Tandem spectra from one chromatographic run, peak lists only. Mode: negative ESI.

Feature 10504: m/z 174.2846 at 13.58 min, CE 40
strong (>30%): 78.9590 156.9460

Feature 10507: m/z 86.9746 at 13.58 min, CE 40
strong (>30%): 78.9590

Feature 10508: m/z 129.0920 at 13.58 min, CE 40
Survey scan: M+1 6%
strong (>30%): 129.0923
medium (5-30%): 76.4223 105.0885

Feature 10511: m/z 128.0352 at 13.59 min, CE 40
strong (>30%): 50.8161 59.7818 128.0356
medium (5-30%): 63.4859 78.6624

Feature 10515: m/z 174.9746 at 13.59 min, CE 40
strong (>30%): 78.9590 156.9460

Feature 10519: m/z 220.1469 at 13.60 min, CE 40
strong (>30%): 220.1474
medium (5-30%): 148.0528 205.1235
weak (<5%): 55.0364 55.0389 55.0441 55.0467

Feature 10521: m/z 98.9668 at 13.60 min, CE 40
strong (>30%): 56.9594 57.0341 62.1158 66.1039 71.2673

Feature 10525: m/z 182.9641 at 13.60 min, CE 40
strong (>30%): 90.9236 121.1113 123.0086 153.0061

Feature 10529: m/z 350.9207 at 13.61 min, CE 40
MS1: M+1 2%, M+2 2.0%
strong (>30%): 156.9461 174.9567
medium (5-30%): 78.9590

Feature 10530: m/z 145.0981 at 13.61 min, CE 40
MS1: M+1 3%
strong (>30%): 145.0980
medium (5-30%): 56.8496 62.5443 63.8647 67.9958 93.7776 95.2768

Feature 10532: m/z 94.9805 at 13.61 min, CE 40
strong (>30%): 77.9696
weak (<5%): 53.8757 82.2786 92.1472

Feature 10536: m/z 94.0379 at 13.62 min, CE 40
strong (>30%): 94.0378
medium (5-30%): 66.0348 76.9700
weak (<5%): 66.0429

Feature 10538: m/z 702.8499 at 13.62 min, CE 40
strong (>30%): 156.9463 174.9566 350.9216
medium (5-30%): 61.9275 62.0528 417.3454 569.5401

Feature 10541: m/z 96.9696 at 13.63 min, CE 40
strong (>30%): 78.9590 78.9668
medium (5-30%): 76.9700 96.9694

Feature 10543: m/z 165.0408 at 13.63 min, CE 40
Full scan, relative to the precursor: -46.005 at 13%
strong (>30%): 149.0094
medium (5-30%): 74.9906 121.0293 165.0410
weak (<5%): 91.0219 93.0010

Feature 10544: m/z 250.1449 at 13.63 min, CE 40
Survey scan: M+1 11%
strong (>30%): 250.1451
medium (5-30%): 78.9590 178.0510 216.8506 231.8744
weak (<5%): 118.9037 179.0585 232.8735 234.1145

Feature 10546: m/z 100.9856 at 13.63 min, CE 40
strong (>30%): 51.7903 87.0748

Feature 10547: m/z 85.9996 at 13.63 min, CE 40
strong (>30%): 85.9995
medium (5-30%): 77.2146

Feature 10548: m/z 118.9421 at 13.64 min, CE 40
strong (>30%): 78.9590
medium (5-30%): 101.9239 102.9233

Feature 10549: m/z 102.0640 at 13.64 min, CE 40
strong (>30%): 54.7195 60.5168 66.6886 102.0639

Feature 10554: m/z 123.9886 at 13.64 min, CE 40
strong (>30%): 78.9590 94.0297 95.8908

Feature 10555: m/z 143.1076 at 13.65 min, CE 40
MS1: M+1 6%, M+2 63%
strong (>30%): 86.0764 133.7877

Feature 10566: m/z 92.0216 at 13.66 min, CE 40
strong (>30%): 75.9902
medium (5-30%): 60.9667 74.9906 75.0474

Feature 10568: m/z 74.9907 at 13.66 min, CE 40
strong (>30%): 59.9671 74.9899 74.9942
weak (<5%): 61.6485 73.0295

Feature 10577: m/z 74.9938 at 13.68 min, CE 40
strong (>30%): 59.9671 74.9907 74.9942
weak (<5%): 73.0295

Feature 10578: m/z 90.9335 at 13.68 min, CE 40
strong (>30%): 74.9907
medium (5-30%): 59.9670 90.9335

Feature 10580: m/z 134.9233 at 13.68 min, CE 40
strong (>30%): 72.9179 120.0470

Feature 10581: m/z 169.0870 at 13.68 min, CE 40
strong (>30%): 125.0972
medium (5-30%): 169.0847

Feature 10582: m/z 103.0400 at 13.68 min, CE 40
strong (>30%): 54.1964 59.8189 69.2023 85.0763

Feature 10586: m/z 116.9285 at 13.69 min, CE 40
strong (>30%): 100.9258
medium (5-30%): 55.9700 91.8784 104.1111

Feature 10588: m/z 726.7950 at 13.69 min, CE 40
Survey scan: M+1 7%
strong (>30%): 356.8551 374.8676
medium (5-30%): 156.9461 276.8896 278.8687 338.8581 550.8304
weak (<5%): 78.9585 278.7783 386.2096 559.0280 573.4538 604.5510

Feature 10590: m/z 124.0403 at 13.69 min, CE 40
strong (>30%): 53.3730 54.2599 66.4504 94.0299 124.0404

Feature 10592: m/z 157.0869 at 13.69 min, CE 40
strong (>30%): 78.9590

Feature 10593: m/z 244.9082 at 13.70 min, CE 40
strong (>30%): 244.9085
medium (5-30%): 180.9891
weak (<5%): 98.0359

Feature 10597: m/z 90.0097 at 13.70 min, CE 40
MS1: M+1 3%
strong (>30%): 90.0097
weak (<5%): 89.9254

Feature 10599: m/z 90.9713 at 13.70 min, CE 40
strong (>30%): 74.9907
medium (5-30%): 59.9672

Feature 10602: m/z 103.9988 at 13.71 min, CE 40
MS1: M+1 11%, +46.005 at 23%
strong (>30%): 60.0091 65.8850 69.0926 73.0028 74.9834 77.9793

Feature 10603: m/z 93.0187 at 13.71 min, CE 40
strong (>30%): 65.0395 73.0114 74.9908 76.9875

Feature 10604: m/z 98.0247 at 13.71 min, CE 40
strong (>30%): 98.0247
medium (5-30%): 50.7392 53.6916 65.0019 76.5824

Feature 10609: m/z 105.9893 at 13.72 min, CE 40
strong (>30%): 59.9964
medium (5-30%): 62.0330 78.9590 96.0441

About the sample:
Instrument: Thermo Q Exactive HF-X Orbitrap
Run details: method: negative ion data-dependent MS/MS; run type: pooled QC; material: Blood (serum); chromatography: HILIC; SeQuant ZIC- pHILIC (150 x 2.1mm,5um)
Dataset: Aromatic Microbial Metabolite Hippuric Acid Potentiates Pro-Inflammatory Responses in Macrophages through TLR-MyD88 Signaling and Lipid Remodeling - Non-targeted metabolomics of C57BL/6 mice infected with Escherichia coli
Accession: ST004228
